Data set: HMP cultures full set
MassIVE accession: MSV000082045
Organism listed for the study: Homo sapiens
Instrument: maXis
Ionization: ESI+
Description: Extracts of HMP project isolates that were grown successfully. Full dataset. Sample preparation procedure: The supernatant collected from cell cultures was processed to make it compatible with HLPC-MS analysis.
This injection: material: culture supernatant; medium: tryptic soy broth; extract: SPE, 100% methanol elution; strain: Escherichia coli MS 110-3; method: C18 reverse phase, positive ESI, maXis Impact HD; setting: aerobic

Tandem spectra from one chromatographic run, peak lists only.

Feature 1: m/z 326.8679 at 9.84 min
mzs = [80.933, 90.966, 120.071, 158.957, 165.109, 181.074, 186.214, 190.037, 192.866, 210.876, 237.132, 258.879, 261.890, 268.096, 270.273, 279.895, 307.182, 325.264];
intensities = [90, 999, 85, 123, 114, 147, 80, 109, 76, 151, 99, 95, 298, 80, 99, 104, 133, 95];

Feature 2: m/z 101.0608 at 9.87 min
mzs = [97.997, 98.993, 101.059];
intensities = [135, 106, 999];

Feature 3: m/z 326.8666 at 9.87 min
mzs = [90.967, 116.055, 158.952, 161.011, 187.214, 191.890, 203.040, 229.158, 230.861, 233.902, 234.115, 235.109, 258.055, 261.894, 267.008, 282.199, 292.104, 325.315];
intensities = [999, 80, 237, 97, 50, 60, 60, 57, 67, 74, 80, 107, 63, 80, 63, 60, 107, 170];

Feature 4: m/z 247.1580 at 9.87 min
mzs = [80.937, 98.095, 107.957, 122.052, 124.078, 148.079, 158.112, 162.031, 162.992, 206.139, 207.130];
intensities = [230, 111, 96, 69, 999, 58, 127, 85, 119, 138, 69];

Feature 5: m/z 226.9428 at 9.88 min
mzs = [90.965, 114.947, 130.956, 147.114, 148.954, 156.137, 158.959, 161.961, 167.125, 168.063, 184.196, 202.996];
intensities = [999, 77, 66, 81, 120, 104, 93, 108, 104, 73, 93, 112];

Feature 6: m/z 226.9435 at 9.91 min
mzs = [83.075, 90.966, 97.086, 108.976, 116.962, 148.953, 158.953, 161.965, 167.168, 175.139, 187.005, 211.096, 211.120];
intensities = [68, 999, 62, 50, 59, 62, 287, 124, 59, 74, 50, 133, 53];

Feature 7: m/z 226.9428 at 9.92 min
mzs = [81.057, 83.076, 86.086, 90.966, 97.092, 103.944, 143.112, 143.952, 156.052, 158.955, 171.965, 198.098];
intensities = [56, 54, 59, 999, 66, 63, 54, 122, 41, 287, 75, 54];

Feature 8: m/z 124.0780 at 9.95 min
mzs = [79.045, 82.934, 83.048, 106.062, 124.078];
intensities = [13, 12, 14, 32, 999];

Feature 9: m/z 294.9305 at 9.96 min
mzs = [80.941, 82.061, 90.967, 120.073, 153.154, 156.990, 158.955, 178.069, 211.168, 213.106, 226.937, 227.970, 233.122, 234.121, 235.232, 236.243, 254.273];
intensities = [105, 89, 999, 62, 155, 79, 437, 89, 46, 115, 118, 46, 46, 53, 43, 66, 46];

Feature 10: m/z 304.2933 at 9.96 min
mzs = [88.069, 91.045, 106.069, 162.886, 186.063, 191.054, 212.235, 213.233, 262.821, 302.298, 304.295];
intensities = [88, 224, 43, 57, 41, 36, 41, 50, 60, 207, 999];

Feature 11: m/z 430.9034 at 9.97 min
mzs = [80.936, 90.968, 158.958, 176.968, 220.008, 226.943, 227.946, 242.841, 252.865, 253.035, 290.938, 298.961, 348.778];
intensities = [57, 541, 366, 61, 42, 999, 50, 59, 57, 53, 46, 83, 48];

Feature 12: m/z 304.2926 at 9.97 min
mzs = [91.040, 120.054, 134.989, 184.870, 206.092, 212.226, 302.297, 304.293];
intensities = [76, 58, 58, 50, 67, 215, 379, 999];
